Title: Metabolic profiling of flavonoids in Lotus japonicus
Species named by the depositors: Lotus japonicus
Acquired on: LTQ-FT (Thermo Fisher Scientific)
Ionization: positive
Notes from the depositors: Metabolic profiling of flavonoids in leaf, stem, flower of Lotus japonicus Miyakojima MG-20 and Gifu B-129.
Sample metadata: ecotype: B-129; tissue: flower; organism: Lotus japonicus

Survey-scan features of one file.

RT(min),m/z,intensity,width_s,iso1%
13.23,304.641,2.0e4,228,45
13.23,550.841,1.2e4,68,53
13.23,304.638,1.1e4,245,-
13.23,379.039,1.1e4,22,-
13.23,818.915,5.5e3,37,-
13.23,203.093,4.7e3,79,-
13.23,1125.615,4.1e3,41,-
13.23,573.378,3.1e3,39,-
13.29,242.036,6.5e3,23,-
13.29,367.238,5.9e3,39,-
13.29,532.187,5.4e3,27,-
13.35,360.150,2.5e4,46,-
13.35,235.180,1.9e4,34,-
13.35,570.328,1.8e4,35,-
13.35,1118.682,8.4e3,117,-
13.42,335.029,1.4e4,34,-
13.42,820.981,7.8e3,35,-
13.42,609.258,4.9e3,55,-
13.42,551.344,4.9e3,87,-
13.48,360.078,1.1e4,31,-
13.48,319.051,1.0e4,27,-
13.48,314.088,9.9e3,19,-
13.48,1101.628,6.3e3,46,-
13.48,570.823,5.8e3,46,-
13.48,559.368,5.1e3,23,-
13.48,380.027,4.3e3,50,-
13.54,380.032,2.7e4,134,-
13.54,818.983,2.4e4,35,-
13.54,235.180,2.2e4,20,-
13.54,485.150,2.1e4,23,-
13.54,812.992,1.8e4,35,-
13.54,379.039,1.4e4,110,-
13.54,540.613,1.3e4,34,82
13.54,483.057,7.6e3,23,-
13.54,816.963,7.6e3,23,-
13.54,321.040,6.3e3,23,-
13.61,529.108,1.3e4,46,-
13.61,515.092,1.2e4,38,-
13.61,814.966,5.8e3,39,-
13.67,377.036,3.4e3,35,-
